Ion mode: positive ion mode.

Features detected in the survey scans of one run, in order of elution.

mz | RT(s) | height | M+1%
633.101 | 1009 | 1.4e1 | -
357.263 | 1010 | 4.9e1 | -
594.593 | 1010 | 4.7e1 | -
305.163 | 1010 | 1.0e1 | -
623.627 | 1010 | 2.0e1 | -
410.350 | 1010 | 1.8e1 | -
380.326 | 1010 | 1.5e1 | -
518.479 | 1010 | 1.5e1 | -
559.491 | 1010 | 1.4e1 | -
690.679 | 1010 | 1.3e1 | -
124.088 | 1010 | 1.3e1 | -
335.283 | 1010 | 1.2e1 | -
638.654 | 1011 | 2.2e1 | -
626.563 | 1011 | 1.4e1 | -
578.557 | 1011 | 4.2e1 | -
487.374 | 1011 | 2.8e1 | -
511.492 | 1011 | 1.2e1 | -
143.960 | 1011 | 9.1e0 | -
554.558 | 1012 | 4.2e1 | -
536.511 | 1012 | 2.9e1 | -
522.486 | 1012 | 2.8e1 | -
407.334 | 1012 | 1.8e1 | -
637.643 | 1012 | 1.7e1 | -
700.548 | 1012 | 1.5e1 | -
927.262 | 1012 | 1.4e1 | -
401.294 | 1013 | 3.9e1 | -
590.563 | 1013 | 3.8e1 | -
630.595 | 1013 | 2.9e1 | -
443.337 | 1013 | 2.7e1 | -
864.265 | 1013 | 2.4e1 | -
676.669 | 1013 | 1.8e1 | -
558.490 | 1013 | 1.7e1 | -
304.977 | 1013 | 1.3e1 | -
580.568 | 1013 | 4.4e1 | -
608.608 | 1013 | 4.4e1 | 37
620.596 | 1013 | 3.8e1 | -
646.628 | 1013 | 2.8e1 | -
662.649 | 1013 | 2.6e1 | -
595.596 | 1013 | 2.6e1 | -
600.533 | 1013 | 2.5e1 | -
250.186 | 1013 | 1.8e1 | -
366.320 | 1013 | 1.4e1 | -
129.987 | 1013 | 1.2e1 | -
618.597 | 1014 | 3.6e1 | -
149.026 | 1014 | 2.7e1 | -
582.588 | 1014 | 2.6e1 | -
512.516 | 1014 | 2.3e1 | -
850.266 | 1014 | 2.3e1 | -
852.241 | 1014 | 2.3e1 | -
856.201 | 1014 | 2.3e1 | -
429.322 | 1014 | 2.3e1 | -
581.582 | 1014 | 2.0e1 | -
424.363 | 1014 | 1.8e1 | -
535.491 | 1014 | 2.1e1 | -
511.500 | 1014 | 1.1e1 | -
624.644 | 1015 | 2.8e1 | -
485.382 | 1015 | 1.4e1 | -
414.267 | 1015 | 4.6e1 | -
763.514 | 1015 | 2.1e1 | -
648.647 | 1016 | 2.3e1 | -
565.212 | 1016 | 2.2e1 | -
557.098 | 1016 | 6.2e1 | -
519.143 | 1016 | 4.7e1 | -
620.610 | 1016 | 3.3e1 | -
568.569 | 1016 | 3.2e1 | -
562.531 | 1016 | 2.7e1 | -
664.676 | 1016 | 1.8e1 | -
552.177 | 1017 | 5.8e1 | -
559.094 | 1017 | 3.3e1 | -
633.596 | 1017 | 2.5e1 | -
624.656 | 1017 | 2.2e1 | -
560.507 | 1017 | 2.2e1 | -
327.252 | 1017 | 1.8e1 | -
124.088 | 1017 | 1.4e1 | -
538.533 | 1017 | 6.0e1 | -
552.542 | 1017 | 4.0e1 | -
558.091 | 1017 | 3.7e1 | -
313.238 | 1017 | 3.7e1 | -
622.623 | 1017 | 3.5e1 | -
577.411 | 1017 | 1.3e1 | -
136.024 | 1017 | 1.2e1 | -
702.682 | 1017 | 1.2e1 | -
566.562 | 1018 | 4.7e1 | -
401.288 | 1018 | 4.2e1 | -
487.366 | 1018 | 2.6e1 | -
708.507 | 1018 | 1.8e1 | -
226.958 | 1018 | 1.2e1 | -
102.128 | 1018 | 3.0e1 | -
111.021 | 1018 | 2.2e1 | -
265.969 | 1018 | 2.0e1 | -
678.691 | 1018 | 1.8e1 | -
659.631 | 1018 | 1.1e1 | -
578.564 | 1019 | 4.2e1 | -
644.619 | 1019 | 2.3e1 | -
577.556 | 1019 | 1.6e1 | -
485.372 | 1019 | 1.5e1 | -
110.020 | 1019 | 1.2e1 | -
568.579 | 1019 | 3.6e1 | -
548.505 | 1019 | 2.8e1 | -
638.669 | 1019 | 2.0e1 | -
129.990 | 1019 | 1.8e1 | -
665.455 | 1019 | 1.6e1 | -
147.934 | 1020 | 1.1e1 | -
620.600 | 1020 | 4.4e1 | -
634.619 | 1020 | 3.7e1 | -
401.297 | 1020 | 3.5e1 | -
548.519 | 1020 | 2.1e1 | -
952.595 | 1021 | 5.2e1 | 68
632.614 | 1021 | 3.2e1 | -
721.493 | 1021 | 1.7e1 | -
637.662 | 1021 | 1.4e1 | -
610.622 | 1021 | 3.1e1 | -
648.636 | 1021 | 2.6e1 | -
662.662 | 1021 | 2.1e1 | -
567.574 | 1021 | 2.0e1 | -
589.558 | 1021 | 1.6e1 | -
261.128 | 1021 | 1.6e1 | -
440.356 | 1021 | 1.4e1 | -
551.386 | 1021 | 9.1e0 | -
663.462 | 1022 | 3.8e1 | 45
429.315 | 1022 | 2.0e1 | -
567.557 | 1022 | 1.6e1 | -
376.318 | 1022 | 5.9e1 | -
211.172 | 1022 | 3.9e1 | -
361.329 | 1022 | 3.7e1 | -
341.367 | 1022 | 2.6e1 | -
685.430 | 1023 | 5.8e1 | -
975.544 | 1023 | 5.6e1 | 64
254.252 | 1023 | 5.2e1 | -
175.150 | 1023 | 4.0e1 | -
534.499 | 1023 | 3.1e1 | -
607.589 | 1023 | 2.5e1 | -
820.590 | 1023 | 2.5e1 | -
957.571 | 1023 | 6.2e1 | -
438.270 | 1023 | 4.4e1 | -
790.591 | 1023 | 1.4e1 | -
251.182 | 1024 | 3.0e1 | -
391.285 | 1024 | 2.9e1 | -
581.580 | 1024 | 2.8e1 | -
707.487 | 1024 | 2.3e1 | -
605.411 | 1024 | 2.1e1 | -
512.524 | 1024 | 1.5e1 | -
642.610 | 1024 | 1.4e1 | -
893.494 | 1024 | 5.2e1 | -
568.593 | 1024 | 3.4e1 | -
526.533 | 1024 | 3.1e1 | -
969.624 | 1024 | 1.9e1 | -
686.650 | 1024 | 1.5e1 | -
604.572 | 1025 | 4.4e1 | -
624.637 | 1025 | 3.0e1 | -
1027.559 | 1025 | 2.8e1 | -
569.584 | 1025 | 1.7e1 | -
928.555 | 1025 | 2.6e1 | -
112.085 | 1025 | 1.7e1 | -
414.279 | 1025 | 1.6e1 | -
916.479 | 1025 | 1.0e1 | -
578.554 | 1026 | 5.1e1 | -
613.491 | 1026 | 4.4e1 | -
622.614 | 1026 | 3.7e1 | -
102.130 | 1026 | 3.4e1 | -
536.509 | 1026 | 3.2e1 | -
570.459 | 1026 | 3.0e1 | -
429.313 | 1026 | 3.0e1 | -
694.505 | 1026 | 2.1e1 | -
331.210 | 1026 | 1.9e1 | -
631.582 | 1026 | 1.7e1 | -
660.632 | 1026 | 3.3e1 | -
616.580 | 1026 | 3.2e1 | -
445.318 | 1026 | 3.2e1 | -
648.648 | 1026 | 3.1e1 | -
690.693 | 1026 | 2.2e1 | -
265.966 | 1026 | 2.0e1 | -
563.534 | 1026 | 1.7e1 | -
532.488 | 1026 | 1.7e1 | -
542.422 | 1026 | 1.2e1 | -
359.243 | 1026 | 1.2e1 | -
105.951 | 1026 | 1.2e1 | -
385.294 | 1027 | 4.2e1 | -
588.544 | 1027 | 3.2e1 | -
888.503 | 1027 | 2.0e1 | -
528.414 | 1027 | 2.0e1 | -
637.643 | 1027 | 1.9e1 | -
525.514 | 1027 | 1.7e1 | -
506.459 | 1027 | 1.7e1 | -
575.527 | 1027 | 1.7e1 | -
124.088 | 1027 | 1.4e1 | -
608.604 | 1027 | 5.3e1 | -
582.592 | 1027 | 4.5e1 | 41
538.528 | 1027 | 4.4e1 | -
632.601 | 1027 | 3.7e1 | -
217.110 | 1027 | 3.2e1 | -
508.477 | 1027 | 2.7e1 | -
549.516 | 1027 | 1.7e1 | -
149.025 | 1027 | 1.1e1 | -
602.562 | 1028 | 3.3e1 | -
408.369 | 1028 | 2.6e1 | -
623.620 | 1028 | 2.2e1 | -
673.659 | 1028 | 1.3e1 | -
592.578 | 1028 | 6.2e1 | -
622.625 | 1028 | 4.3e1 | -
419.327 | 1028 | 3.5e1 | -
642.588 | 1028 | 2.7e1 | -
407.337 | 1028 | 2.0e1 | -
589.546 | 1028 | 1.7e1 | -
504.445 | 1028 | 1.3e1 | -
795.519 | 1028 | 1.1e1 | -
481.445 | 1028 | 1.1e1 | -
560.511 | 1029 | 3.1e1 | -
473.346 | 1029 | 2.6e1 | -
512.513 | 1029 | 2.3e1 | -
596.609 | 1029 | 5.0e1 | -
595.603 | 1029 | 2.8e1 | -
609.610 | 1029 | 2.7e1 | -
619.444 | 1029 | 2.5e1 | -
586.529 | 1029 | 2.3e1 | -
635.644 | 1029 | 1.9e1 | -
601.542 | 1029 | 1.1e1 | -
687.478 | 1029 | 1.0e1 | -
578.563 | 1030 | 5.6e1 | 49
618.602 | 1030 | 5.0e1 | -
564.549 | 1030 | 4.9e1 | -
536.517 | 1030 | 3.6e1 | -
445.312 | 1030 | 3.4e1 | -
630.579 | 1030 | 3.2e1 | -
540.545 | 1030 | 3.0e1 | -
593.579 | 1030 | 2.8e1 | -
553.551 | 1030 | 2.1e1 | -
102.092 | 1030 | 1.9e1 | -
386.298 | 1030 | 9.1e0 | -
413.273 | 1031 | 6.1e1 | -
554.563 | 1031 | 4.4e1 | -
524.516 | 1031 | 3.9e1 | -
591.561 | 1031 | 3.0e1 | -
129.991 | 1031 | 2.4e1 | -
533.363 | 1031 | 1.9e1 | -
550.535 | 1031 | 4.3e1 | -
646.627 | 1031 | 4.1e1 | -
609.625 | 1031 | 2.2e1 | -
709.509 | 1031 | 1.8e1 | -
182.192 | 1032 | 5.3e1 | -
512.529 | 1032 | 2.8e1 | -
217.106 | 1032 | 2.7e1 | -
366.330 | 1032 | 2.0e1 | -
158.969 | 1032 | 2.0e1 | -
489.405 | 1032 | 1.8e1 | -
558.495 | 1032 | 1.7e1 | -
585.505 | 1032 | 1.5e1 | -
597.472 | 1032 | 1.2e1 | -
618.593 | 1032 | 4.6e1 | 63
487.368 | 1032 | 4.2e1 | -
482.431 | 1032 | 2.8e1 | -
371.275 | 1032 | 2.7e1 | -
672.616 | 1032 | 2.4e1 | -
468.390 | 1032 | 1.5e1 | -
457.358 | 1032 | 1.5e1 | -
677.678 | 1032 | 1.3e1 | -
538.522 | 1033 | 5.0e1 | -
552.542 | 1033 | 4.9e1 | -
576.541 | 1033 | 4.6e1 | -
419.318 | 1033 | 3.7e1 | -
624.623 | 1033 | 3.1e1 | -
649.646 | 1033 | 1.8e1 | -
401.289 | 1033 | 4.4e1 | -
604.576 | 1033 | 4.3e1 | -
575.419 | 1033 | 2.7e1 | -
658.634 | 1033 | 2.4e1 | -
549.523 | 1033 | 2.3e1 | -
955.591 | 1033 | 2.2e1 | -
512.395 | 1033 | 1.5e1 | -
103.959 | 1034 | 3.1e1 | -
567.557 | 1034 | 2.8e1 | -
628.591 | 1034 | 2.5e1 | -
400.318 | 1034 | 1.3e1 | -
706.717 | 1034 | 1.1e1 | -
648.641 | 1034 | 4.8e1 | -
510.505 | 1034 | 2.5e1 | -
489.328 | 1034 | 2.3e1 | -
586.516 | 1034 | 2.3e1 | -
668.627 | 1034 | 1.9e1 | -
236.972 | 1034 | 1.2e1 | -
566.563 | 1035 | 5.9e1 | -
594.596 | 1035 | 5.6e1 | -
596.600 | 1035 | 3.9e1 | 54
954.604 | 1035 | 2.7e1 | -
112.086 | 1035 | 2.7e1 | -
688.651 | 1035 | 2.3e1 | -
665.463 | 1035 | 1.8e1 | -
331.210 | 1035 | 1.6e1 | -
569.581 | 1035 | 1.6e1 | -
149.935 | 1035 | 1.3e1 | -
105.960 | 1035 | 1.0e1 | -
564.548 | 1035 | 5.6e1 | -
622.620 | 1035 | 4.6e1 | 47
102.130 | 1035 | 3.6e1 | -
574.529 | 1035 | 2.8e1 | -
141.962 | 1035 | 2.7e1 | -
570.603 | 1035 | 1.6e1 | -
394.342 | 1035 | 1.3e1 | -
927.223 | 1035 | 1.2e1 | -
636.647 | 1036 | 4.6e1 | -
399.315 | 1036 | 4.2e1 | -
607.598 | 1036 | 3.3e1 | -
520.494 | 1036 | 2.3e1 | -
452.414 | 1036 | 2.3e1 | -
527.416 | 1036 | 1.2e1 | -
515.402 | 1036 | 1.2e1 | -
719.538 | 1036 | 1.1e1 | -
314.241 | 1036 | 1.1e1 | -
634.621 | 1036 | 4.8e1 | -
357.259 | 1036 | 4.5e1 | -
534.506 | 1036 | 2.7e1 | -
609.618 | 1036 | 2.4e1 | -
261.133 | 1036 | 1.6e1 | -
441.305 | 1037 | 3.4e1 | -
526.429 | 1037 | 3.1e1 | -
429.310 | 1037 | 3.0e1 | -
575.406 | 1037 | 2.8e1 | -
638.642 | 1037 | 2.6e1 | -
480.443 | 1037 | 1.4e1 | -
762.574 | 1037 | 1.0e1 | -
524.520 | 1037 | 3.3e1 | -
355.280 | 1037 | 2.7e1 | -
415.297 | 1037 | 2.2e1 | -
422.354 | 1037 | 2.1e1 | -
265.962 | 1037 | 1.9e1 | -
590.565 | 1038 | 3.9e1 | -
644.609 | 1038 | 3.3e1 | -
510.496 | 1038 | 3.2e1 | -
954.625 | 1038 | 2.0e1 | -
737.548 | 1038 | 1.9e1 | -
532.495 | 1038 | 1.8e1 | -
135.003 | 1038 | 1.2e1 | -
580.582 | 1039 | 5.4e1 | 56
844.638 | 1039 | 3.6e1 | 64
141.958 | 1039 | 3.0e1 | -
688.685 | 1039 | 2.7e1 | -
512.514 | 1039 | 2.6e1 | -
549.515 | 1039 | 1.5e1 | -
1347.881 | 1039 | 4.7e1 | 87
721.503 | 1039 | 3.9e1 | -
548.520 | 1039 | 3.0e1 | -
737.522 | 1039 | 2.2e1 | -
767.537 | 1039 | 1.4e1 | -
402.295 | 1039 | 1.4e1 | -
681.478 | 1040 | 5.5e1 | -
742.500 | 1040 | 3.9e1 | -
633.595 | 1040 | 1.5e1 | -
443.332 | 1040 | 4.1e1 | -
489.343 | 1040 | 3.2e1 | -
536.522 | 1040 | 3.0e1 | -
700.679 | 1040 | 2.3e1 | -
617.557 | 1040 | 1.7e1 | -
632.605 | 1041 | 4.3e1 | -
636.635 | 1041 | 4.1e1 | -
621.605 | 1041 | 3.0e1 | -
686.661 | 1041 | 2.1e1 | -
182.965 | 1041 | 1.5e1 | -
1075.698 | 1041 | 1.2e1 | -
399.307 | 1041 | 3.8e1 | -
226.956 | 1041 | 2.2e1 | -
666.700 | 1041 | 1.5e1 | -
604.571 | 1042 | 4.3e1 | -
576.534 | 1042 | 3.9e1 | -
401.288 | 1042 | 3.4e1 | -
588.538 | 1042 | 3.2e1 | -
586.528 | 1042 | 2.3e1 | -
410.351 | 1042 | 1.8e1 | -
513.520 | 1042 | 1.7e1 | -
391.286 | 1042 | 1.7e1 | -
533.375 | 1042 | 1.7e1 | -
511.492 | 1042 | 1.5e1 | -
393.310 | 1042 | 1.4e1 | -
529.430 | 1042 | 1.4e1 | -
621.418 | 1042 | 3.0e1 | -
588.546 | 1042 | 3.0e1 | -
129.987 | 1042 | 2.2e1 | -
357.262 | 1043 | 4.9e1 | -
604.587 | 1043 | 3.5e1 | -
624.647 | 1043 | 2.8e1 | -
672.627 | 1043 | 1.6e1 | -
645.608 | 1043 | 1.4e1 | -
124.086 | 1043 | 1.3e1 | -
501.384 | 1043 | 1.2e1 | -
229.138 | 1043 | 1.1e1 | -
562.532 | 1043 | 4.3e1 | -
406.329 | 1043 | 2.8e1 | -
565.560 | 1043 | 2.5e1 | -
523.484 | 1043 | 2.0e1 | -
558.489 | 1043 | 1.8e1 | -
620.612 | 1044 | 5.1e1 | 48
590.565 | 1044 | 4.3e1 | -
582.600 | 1044 | 4.0e1 | -
646.614 | 1044 | 3.5e1 | -
593.586 | 1044 | 2.4e1 | -
693.488 | 1044 | 1.9e1 | -
577.390 | 1044 | 1.6e1 | -
105.957 | 1044 | 1.2e1 | -
689.707 | 1044 | 1.0e1 | -
609.613 | 1044 | 3.0e1 | -
553.549 | 1044 | 1.9e1 | -
